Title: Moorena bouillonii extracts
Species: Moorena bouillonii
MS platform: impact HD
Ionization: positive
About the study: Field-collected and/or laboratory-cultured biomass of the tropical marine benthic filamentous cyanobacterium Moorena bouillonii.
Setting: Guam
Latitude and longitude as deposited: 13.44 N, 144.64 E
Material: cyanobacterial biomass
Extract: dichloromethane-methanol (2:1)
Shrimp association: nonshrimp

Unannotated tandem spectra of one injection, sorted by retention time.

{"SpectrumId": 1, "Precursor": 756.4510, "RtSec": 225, "ions": [[324.217, 1000], [437.307, 591], [211.126, 367], [126.029, 193], [325.221, 186], [438.310, 145], [196.115, 112], [628.411, 92], [142.062, 77], [274.130, 58], [629.408, 53], [98.030, 51], [212.130, 51], [86.066, 48]]}

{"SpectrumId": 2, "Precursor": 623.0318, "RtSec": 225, "ions": [[623.031, 1000], [540.004, 965], [477.985, 382], [558.015, 302], [475.990, 211], [393.963, 206], [455.983, 204], [413.970, 143], [415.966, 127], [331.944, 121], [541.006, 100], [351.951, 88], [289.931, 70], [457.978, 54], [269.924, 51], [353.948, 51], [395.960, 46], [290.915, 43], [373.956, 41]]}

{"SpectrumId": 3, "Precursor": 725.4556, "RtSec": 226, "ions": [[725.456, 1000], [665.435, 406], [666.437, 150], [329.198, 76], [667.436, 51], [633.407, 30], [419.229, 29], [635.424, 21]]}

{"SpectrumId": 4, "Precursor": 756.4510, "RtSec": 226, "ions": [[324.218, 1000], [437.306, 943], [211.126, 409], [438.309, 195], [628.402, 178], [142.063, 147], [325.219, 133], [274.128, 115], [86.066, 106], [754.508, 100], [753.444, 99], [196.113, 95], [183.130, 93], [126.031, 92], [753.497, 91], [753.384, 77], [301.204, 63], [365.259, 61], [212.131, 60], [629.418, 56], [98.031, 53], [754.397, 52]]}

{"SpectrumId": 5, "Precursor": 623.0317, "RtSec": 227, "ions": [[623.032, 1000], [540.004, 856], [477.985, 307], [558.015, 278], [393.963, 182], [475.990, 174], [455.982, 157], [415.967, 121], [413.969, 109], [331.944, 105], [541.006, 89], [351.952, 71], [289.930, 56], [457.977, 54], [353.947, 43], [291.927, 41], [269.924, 40], [290.915, 38], [478.985, 38], [287.935, 35]]}

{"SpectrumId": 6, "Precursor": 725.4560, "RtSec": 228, "ions": [[725.456, 1000], [665.433, 423], [666.438, 157], [329.198, 69], [667.440, 49], [633.407, 25], [419.228, 23], [635.427, 21]]}

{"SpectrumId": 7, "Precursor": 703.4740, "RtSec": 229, "ions": [[671.446, 1000], [672.450, 449], [296.192, 283], [211.134, 255], [239.131, 220], [611.423, 159], [673.448, 94], [554.366, 90], [101.031, 86], [612.430, 71], [177.143, 70], [131.061, 69], [356.215, 62], [549.332, 59], [86.995, 54], [409.247, 52], [449.279, 45], [194.099, 44], [297.198, 42], [121.075, 41]]}

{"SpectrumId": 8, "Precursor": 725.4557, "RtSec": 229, "ions": [[725.455, 1000], [665.433, 429], [666.437, 205], [329.198, 70], [630.438, 36], [419.227, 34], [633.413, 33], [667.441, 31], [330.202, 27], [723.416, 24], [348.281, 23], [722.390, 18]]}

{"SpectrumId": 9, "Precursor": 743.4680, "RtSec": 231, "ions": [[743.467, 1000], [683.442, 330], [684.448, 133], [740.490, 96], [741.497, 71], [685.445, 58], [173.112, 32], [653.435, 24], [402.327, 17], [651.421, 16]]}

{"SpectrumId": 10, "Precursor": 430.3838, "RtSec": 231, "ions": [[311.284, 1000], [312.286, 239], [430.384, 83]]}

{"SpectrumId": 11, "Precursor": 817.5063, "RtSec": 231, "ions": [[817.504, 1000], [419.159, 170], [757.479, 159], [445.300, 82], [758.493, 81], [540.399, 75], [484.335, 67], [459.313, 62], [365.262, 50], [446.302, 48], [814.429, 47], [815.382, 42], [414.255, 42], [815.491, 37], [498.355, 37], [402.323, 36], [470.318, 35], [474.204, 32], [432.346, 31], [423.276, 29], [420.159, 28], [567.418, 28]]}

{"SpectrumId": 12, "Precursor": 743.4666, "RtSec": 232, "ions": [[743.466, 1000], [683.445, 292], [740.495, 177], [741.493, 147], [684.447, 132], [685.449, 49], [173.111, 34], [741.429, 33], [740.415, 22], [402.329, 20], [665.433, 17], [651.412, 15], [653.434, 14], [174.115, 14], [741.357, 13], [681.441, 13], [741.284, 12]]}

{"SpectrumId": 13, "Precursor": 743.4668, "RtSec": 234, "ions": [[743.467, 1000], [683.445, 342], [684.448, 140], [740.493, 127], [741.494, 87], [685.451, 64], [740.442, 46], [402.328, 42], [741.417, 32], [173.111, 26], [686.457, 16], [651.417, 15]]}

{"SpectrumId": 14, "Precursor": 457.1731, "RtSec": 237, "ions": [[454.323, 1000], [457.173, 519], [429.179, 458], [455.325, 364], [430.180, 168], [105.042, 131], [455.208, 81], [422.299, 79], [455.263, 56], [193.085, 44], [247.213, 43], [373.179, 42], [173.110, 41]]}

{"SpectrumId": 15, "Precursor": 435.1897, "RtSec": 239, "ions": [[105.041, 1000], [329.143, 874], [251.091, 558], [432.339, 409], [330.147, 219], [225.073, 205], [433.343, 165], [105.004, 137], [252.094, 110], [147.021, 93], [106.046, 88]]}

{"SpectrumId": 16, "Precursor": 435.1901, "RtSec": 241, "ions": [[432.340, 1000], [105.041, 808], [329.143, 719], [433.342, 423], [251.093, 399], [330.146, 161], [105.005, 155], [225.074, 121], [252.097, 76], [106.045, 61], [147.021, 48]]}

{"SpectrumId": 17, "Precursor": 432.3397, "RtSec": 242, "ions": [[432.339, 1000], [105.041, 457], [329.142, 416], [251.092, 299], [105.004, 99], [225.074, 93], [311.285, 78], [330.144, 61], [269.105, 29], [252.096, 26], [147.020, 24], [327.125, 23], [430.387, 20], [226.077, 19]]}

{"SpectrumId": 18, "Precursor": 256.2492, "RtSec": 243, "ions": [[256.249, 1000], [109.073, 167], [155.062, 69], [88.044, 65], [173.115, 61], [116.078, 54], [229.086, 48], [185.113, 46], [183.094, 45], [155.084, 41]]}

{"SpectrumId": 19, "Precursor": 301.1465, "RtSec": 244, "ions": [[145.040, 1000], [223.095, 760], [117.042, 482], [103.025, 207], [146.045, 179], [115.027, 130], [224.096, 125], [165.048, 119], [208.070, 114], [195.097, 110], [105.043, 84], [195.060, 76], [180.072, 74], [118.046, 72], [181.044, 72], [129.046, 66], [194.052, 65], [167.064, 58], [190.058, 57], [91.024, 40]]}

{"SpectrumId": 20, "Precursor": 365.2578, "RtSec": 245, "ions": [[117.043, 1000], [365.257, 658], [118.045, 123], [83.054, 108], [363.169, 103], [119.058, 97], [100.084, 91], [91.025, 86], [131.059, 85], [115.026, 83], [229.084, 80], [222.141, 74], [95.053, 70], [133.076, 64], [133.041, 63], [131.026, 62], [230.091, 59], [284.282, 58], [107.057, 55], [231.100, 48], [277.162, 48], [122.077, 45]]}

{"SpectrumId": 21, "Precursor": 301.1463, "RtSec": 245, "ions": [[145.041, 1000], [223.095, 965], [117.042, 588], [103.025, 340], [115.027, 227], [224.097, 158], [146.044, 129], [195.059, 118], [165.047, 105], [208.072, 94], [194.051, 86], [105.041, 85], [91.024, 84], [118.047, 82], [180.073, 82], [166.057, 60], [129.045, 58], [181.045, 57], [167.064, 55], [195.099, 49], [155.041, 46], [169.042, 45]]}

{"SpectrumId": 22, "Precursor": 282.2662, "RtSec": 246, "ions": [[200.182, 1000], [282.265, 118], [201.187, 101], [102.062, 45], [88.045, 41]]}

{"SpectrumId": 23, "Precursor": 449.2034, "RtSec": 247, "ions": [[449.203, 1000], [169.006, 148], [184.030, 64], [117.041, 60], [447.293, 57], [105.042, 53], [447.260, 47], [159.093, 40], [147.092, 39], [167.065, 38], [403.163, 36], [81.038, 35], [243.101, 32], [447.182, 31], [173.111, 30], [103.023, 29], [417.173, 29], [181.085, 27], [342.109, 27], [273.203, 25], [274.163, 25], [288.184, 24]]}

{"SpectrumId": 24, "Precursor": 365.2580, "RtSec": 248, "ions": [[365.258, 1000], [117.043, 507], [363.165, 158], [363.333, 81], [118.045, 77], [119.058, 71], [115.026, 61], [109.074, 60], [131.024, 52], [174.089, 50], [128.082, 48], [116.030, 47], [195.098, 47], [100.082, 47], [95.054, 43], [277.160, 41], [230.086, 38], [97.070, 36], [284.280, 36], [166.106, 35], [231.097, 33], [83.054, 33]]}

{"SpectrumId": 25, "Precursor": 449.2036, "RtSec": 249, "ions": [[449.204, 1000], [169.005, 149], [184.029, 87], [403.154, 39], [117.042, 34], [417.172, 29], [185.113, 25], [447.280, 23], [121.078, 23], [311.181, 21], [141.044, 21], [198.060, 19]]}

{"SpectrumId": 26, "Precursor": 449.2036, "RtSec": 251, "ions": [[449.204, 1000], [169.005, 158], [117.042, 69], [184.028, 68], [105.042, 63], [447.269, 49], [91.025, 35], [273.203, 34], [159.094, 31], [417.172, 29], [419.202, 27]]}

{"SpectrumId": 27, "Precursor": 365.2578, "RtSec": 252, "ions": [[365.257, 1000], [117.043, 391], [131.024, 157], [363.163, 108], [119.058, 74], [231.101, 70], [133.038, 51], [284.283, 49], [205.082, 45], [229.082, 35], [157.044, 34], [131.061, 33], [91.022, 32], [109.072, 28], [215.072, 27], [121.073, 26], [223.135, 24], [217.081, 24], [363.330, 24], [132.024, 24], [216.082, 23], [105.040, 22]]}

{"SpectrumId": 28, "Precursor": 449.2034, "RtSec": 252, "ions": [[449.204, 1000], [169.003, 74], [167.973, 70], [447.243, 67], [117.044, 64], [417.178, 59], [105.043, 50], [184.029, 50], [447.281, 50], [131.023, 49], [81.037, 48], [197.115, 41]]}

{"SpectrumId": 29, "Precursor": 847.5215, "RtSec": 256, "ions": [[847.522, 1000], [434.297, 613], [435.299, 180], [436.299, 68], [432.345, 42], [845.471, 37], [400.313, 36], [365.264, 34], [401.314, 27], [845.541, 25]]}

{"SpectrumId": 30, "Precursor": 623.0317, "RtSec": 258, "ions": [[623.031, 1000], [540.004, 874], [477.985, 344], [558.015, 300], [393.963, 203], [475.990, 193], [455.983, 174], [413.971, 134], [415.968, 125], [331.944, 101], [538.255, 100], [541.007, 97], [351.952, 73], [289.931, 64], [565.242, 60], [457.978, 52], [353.945, 49], [329.948, 39], [125.966, 38], [478.983, 36], [373.957, 36], [290.916, 36]]}

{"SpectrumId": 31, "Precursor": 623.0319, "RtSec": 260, "ions": [[623.031, 1000], [540.004, 912], [477.985, 357], [558.015, 316], [393.963, 220], [475.990, 207], [455.983, 186], [413.971, 137], [331.944, 127], [415.966, 126], [541.006, 101], [351.951, 81], [538.256, 81], [289.931, 76], [457.979, 63], [565.244, 63], [353.948, 52], [373.956, 45], [478.984, 44], [329.947, 42], [333.940, 39], [269.924, 39]]}

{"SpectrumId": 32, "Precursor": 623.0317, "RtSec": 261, "ions": [[623.032, 1000], [540.004, 870], [477.985, 338], [558.015, 269], [475.989, 188], [393.964, 187], [455.983, 164], [413.970, 137], [415.966, 117], [331.944, 108], [541.006, 103], [351.952, 84], [289.931, 65], [457.980, 47], [538.257, 43], [269.923, 42], [478.982, 36]]}

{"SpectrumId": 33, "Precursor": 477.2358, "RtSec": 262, "ions": [[477.236, 1000], [245.079, 151], [475.218, 71], [434.296, 69], [299.127, 51], [239.089, 46], [313.144, 39], [475.304, 39], [229.085, 36], [121.075, 34], [117.046, 32], [205.084, 31], [95.057, 31], [231.104, 31], [119.057, 27], [246.083, 27], [123.053, 27], [228.078, 26], [244.098, 26], [227.070, 26], [341.124, 26], [372.160, 26]]}

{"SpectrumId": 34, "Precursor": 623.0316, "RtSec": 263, "ions": [[623.032, 1000], [540.004, 913], [477.985, 361], [558.015, 296], [393.964, 230], [475.989, 198], [455.983, 178], [413.971, 153], [415.966, 118], [331.944, 115], [541.006, 100], [351.951, 83], [289.931, 64], [538.255, 63], [457.978, 60], [565.245, 52], [290.915, 50], [353.946, 47], [269.924, 47], [329.947, 46], [291.926, 44], [287.935, 42]]}

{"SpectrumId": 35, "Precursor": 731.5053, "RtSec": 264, "ions": [[699.479, 1000], [700.482, 498], [239.168, 263], [639.454, 218], [267.164, 190], [701.483, 139], [324.224, 132], [640.464, 119], [101.031, 97], [325.229, 60], [729.431, 56], [577.365, 55], [268.168, 55], [131.059, 51], [240.172, 48], [729.388, 48], [477.314, 45], [478.308, 43], [86.996, 41]]}

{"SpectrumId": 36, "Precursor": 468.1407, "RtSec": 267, "ions": [[105.041, 1000], [468.140, 595], [364.073, 593], [365.074, 136], [117.043, 119], [287.129, 82], [260.004, 78], [106.044, 68], [209.082, 53], [390.093, 43]]}

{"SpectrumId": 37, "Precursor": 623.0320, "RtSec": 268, "ions": [[623.031, 1000], [540.004, 886], [477.985, 342], [558.014, 305], [475.989, 214], [393.963, 213], [455.983, 162], [413.971, 141], [415.965, 131], [331.944, 113], [541.006, 107], [351.951, 85], [289.931, 65], [457.978, 61], [395.961, 42], [478.983, 41], [353.946, 39], [290.915, 39], [291.926, 38], [373.958, 38], [333.940, 37]]}

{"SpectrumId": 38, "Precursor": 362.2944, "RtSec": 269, "ions": [[362.294, 1000], [117.041, 208], [215.067, 60], [229.080, 54], [280.154, 50], [115.028, 48], [332.280, 48], [231.065, 45], [245.082, 45], [247.095, 41], [216.074, 31], [231.106, 29], [105.040, 29], [167.063, 29], [230.089, 29], [129.041, 28], [253.082, 27]]}

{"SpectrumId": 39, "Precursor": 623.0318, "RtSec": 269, "ions": [[623.032, 1000], [540.004, 880], [477.986, 342], [558.015, 281], [393.963, 202], [475.989, 194], [455.982, 170], [413.971, 142], [331.944, 122], [415.966, 119], [541.005, 85], [351.951, 74], [289.931, 63], [457.979, 55], [287.935, 47], [353.947, 47], [269.923, 43], [478.982, 42], [329.948, 38], [291.926, 37], [373.956, 36]]}

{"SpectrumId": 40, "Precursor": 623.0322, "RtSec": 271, "ions": [[623.032, 1000], [540.004, 847], [477.986, 332], [558.015, 287], [393.963, 208], [475.989, 206], [455.983, 170], [413.971, 123], [415.967, 113], [331.944, 113], [541.007, 97], [351.951, 90], [457.977, 57], [289.930, 53], [290.915, 44], [291.927, 42], [395.959, 41], [353.946, 40], [269.922, 40], [287.934, 39], [329.950, 39], [373.957, 39]]}

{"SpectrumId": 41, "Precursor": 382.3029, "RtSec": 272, "ions": [[382.303, 1000], [300.220, 348], [159.094, 130], [173.111, 97], [301.224, 80], [133.076, 44], [185.112, 40], [143.061, 34], [117.043, 31], [223.132, 21], [255.196, 21], [114.063, 18], [160.098, 18], [100.082, 17], [109.072, 14], [157.077, 14]]}

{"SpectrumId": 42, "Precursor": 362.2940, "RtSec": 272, "ions": [[362.294, 1000], [117.042, 325], [115.026, 102], [119.057, 67], [91.023, 66], [332.289, 65], [229.082, 63], [143.026, 59], [247.095, 54], [81.038, 49], [231.099, 43], [193.108, 40], [343.136, 40], [203.073, 37], [133.043, 35]]}

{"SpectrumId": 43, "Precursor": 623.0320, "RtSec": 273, "ions": [[623.032, 1000], [540.004, 857], [477.986, 318], [558.015, 290], [475.990, 177], [393.963, 176], [455.983, 168], [415.968, 118], [541.007, 103], [413.971, 99], [331.944, 83], [351.951, 63], [289.930, 55], [457.979, 53], [353.947, 41], [290.916, 39]]}

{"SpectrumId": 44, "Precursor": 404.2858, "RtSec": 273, "ions": [[404.285, 1000], [402.327, 522], [171.118, 135], [402.245, 86], [105.042, 83], [109.073, 63], [105.005, 60], [72.010, 54], [148.999, 50], [133.078, 48], [308.281, 39], [97.032, 36], [297.214, 36], [334.300, 32], [172.121, 29]]}

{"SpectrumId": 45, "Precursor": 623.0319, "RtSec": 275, "ions": [[623.032, 1000], [540.004, 883], [477.986, 319], [558.015, 287], [393.963, 185], [475.990, 179], [455.983, 162], [413.970, 115], [415.966, 109], [331.944, 98], [541.007, 97], [351.951, 67], [289.931, 53], [457.979, 50], [478.983, 39], [395.958, 38], [373.957, 37]]}

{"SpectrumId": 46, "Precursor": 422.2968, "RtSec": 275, "ions": [[422.297, 1000], [114.101, 380], [105.041, 238], [404.289, 181], [171.113, 89], [117.042, 77], [382.318, 69], [100.082, 63], [105.004, 63], [107.054, 61], [103.026, 59], [185.115, 59]]}

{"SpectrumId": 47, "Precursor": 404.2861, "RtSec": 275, "ions": [[404.286, 1000], [402.326, 470], [334.301, 270], [171.115, 214], [308.279, 159], [105.042, 146], [83.055, 134], [366.327, 130], [402.245, 109], [297.213, 104], [105.004, 97], [252.216, 97], [119.057, 93], [95.056, 86], [342.272, 86], [100.083, 77], [72.011, 76], [161.113, 67], [263.222, 66], [125.070, 65], [249.103, 61], [245.209, 60]]}

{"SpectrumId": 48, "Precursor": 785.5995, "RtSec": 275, "ions": [[422.296, 1000], [404.286, 376], [423.300, 306], [402.326, 300], [405.290, 132], [404.343, 86], [403.329, 81], [424.307, 43], [405.345, 41]]}

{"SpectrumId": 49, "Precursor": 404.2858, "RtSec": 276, "ions": [[404.285, 1000], [402.327, 459], [334.298, 270], [308.285, 261], [297.211, 186], [105.042, 144], [402.251, 127], [109.072, 96], [309.288, 95], [95.057, 89], [105.003, 82], [133.073, 78], [211.134, 77], [81.036, 71], [153.049, 70], [327.162, 62], [366.335, 62], [149.109, 59], [335.306, 57], [100.047, 52], [111.054, 50], [249.111, 48]]}

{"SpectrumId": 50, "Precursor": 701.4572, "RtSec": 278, "ions": [[669.430, 1000], [524.354, 661], [552.348, 518], [670.432, 428], [609.407, 402], [525.359, 227], [553.351, 198], [101.031, 167], [610.416, 161], [671.435, 154], [358.247, 117], [430.237, 95], [402.239, 71], [526.354, 66], [611.407, 62], [386.245, 61], [534.342, 56], [551.364, 52], [554.356, 50], [359.253, 45], [487.295, 44], [506.339, 43]]}

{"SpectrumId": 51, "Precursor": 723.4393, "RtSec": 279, "ions": [[723.441, 1000], [663.418, 462], [664.420, 197], [665.423, 62], [631.388, 33], [633.402, 19]]}

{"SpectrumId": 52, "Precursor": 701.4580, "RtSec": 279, "ions": [[669.430, 1000], [524.354, 610], [670.433, 546], [552.349, 534], [609.408, 465], [525.356, 238], [553.353, 210], [610.411, 178], [358.248, 169], [101.030, 153], [671.436, 134], [386.244, 88], [402.238, 85], [430.235, 85], [526.358, 74], [447.263, 63], [554.352, 55], [534.336, 53], [611.410, 52], [551.364, 48], [431.237, 45], [359.248, 45]]}

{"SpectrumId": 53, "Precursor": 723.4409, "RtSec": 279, "ions": [[723.440, 1000], [663.417, 424], [664.422, 177], [665.423, 55], [631.391, 29]]}

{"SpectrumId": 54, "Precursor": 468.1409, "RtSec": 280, "ions": [[105.041, 1000], [364.074, 243], [468.140, 230], [301.145, 205], [106.044, 142], [103.025, 78], [365.077, 71], [223.094, 66], [167.974, 63], [260.004, 56], [286.023, 56], [302.155, 41], [197.077, 40]]}

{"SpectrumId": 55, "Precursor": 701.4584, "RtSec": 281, "ions": [[669.431, 1000], [524.354, 635], [552.349, 471], [670.434, 459], [609.409, 396], [525.357, 205], [553.352, 192], [610.411, 159], [358.247, 141], [671.432, 128], [101.030, 126], [386.245, 104], [430.237, 101], [402.240, 63], [526.358, 59], [534.338, 53], [659.287, 52], [611.414, 50], [554.353, 49], [447.265, 49], [508.358, 46], [487.296, 41]]}

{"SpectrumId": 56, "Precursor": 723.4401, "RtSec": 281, "ions": [[723.440, 1000], [663.418, 491], [664.421, 215], [665.419, 58], [631.392, 28], [633.409, 25]]}

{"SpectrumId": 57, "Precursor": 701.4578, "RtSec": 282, "ions": [[669.431, 1000], [524.354, 639], [552.348, 558], [670.433, 470], [609.408, 388], [659.288, 387], [525.357, 315], [553.354, 205], [671.434, 168], [358.248, 152], [660.292, 152], [610.414, 147], [101.030, 144], [430.234, 122], [386.243, 110], [526.355, 71], [402.240, 67], [551.363, 57], [534.339, 56], [508.354, 55], [554.355, 53], [611.413, 49]]}

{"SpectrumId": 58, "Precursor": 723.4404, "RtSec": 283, "ions": [[723.439, 1000], [663.417, 484], [664.423, 223], [665.422, 54], [631.388, 39], [633.404, 28]]}

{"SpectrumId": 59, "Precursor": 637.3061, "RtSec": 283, "ions": [[581.242, 1000], [525.177, 430], [582.245, 351], [393.079, 348], [337.013, 323], [637.304, 310], [526.181, 127], [469.111, 95], [394.083, 69], [147.093, 62], [583.246, 58], [239.031, 48]]}

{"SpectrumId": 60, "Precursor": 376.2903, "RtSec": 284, "ions": [[308.283, 1000], [340.310, 644], [309.286, 189], [72.011, 127], [341.313, 120], [142.097, 106], [344.259, 101], [156.115, 95], [95.056, 90], [109.073, 89], [128.081, 81], [170.132, 76], [168.117, 73], [114.064, 71], [154.101, 68], [184.152, 60], [198.166, 51], [121.073, 51], [83.056, 50], [117.043, 47], [221.209, 45], [100.082, 41]]}

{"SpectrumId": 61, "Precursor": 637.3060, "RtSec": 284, "ions": [[581.242, 1000], [525.178, 387], [393.079, 367], [582.244, 344], [337.014, 339], [637.306, 305], [526.182, 110], [147.093, 88], [469.113, 86], [394.083, 68], [583.248, 62], [239.031, 48], [338.017, 47]]}

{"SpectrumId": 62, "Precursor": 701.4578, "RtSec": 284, "ions": [[659.289, 1000], [669.431, 989], [524.354, 677], [552.350, 599], [670.433, 491], [609.409, 381], [660.292, 302], [525.357, 268], [553.353, 209], [610.411, 198], [101.030, 145], [671.433, 140], [358.248, 134], [430.236, 103], [402.240, 98], [386.244, 97], [661.294, 76], [526.355, 75], [554.353, 71], [534.344, 53], [627.418, 52], [487.294, 51]]}

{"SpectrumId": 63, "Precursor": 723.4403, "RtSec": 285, "ions": [[723.440, 1000], [663.418, 457], [664.421, 206], [665.422, 81], [631.390, 40], [633.406, 33]]}
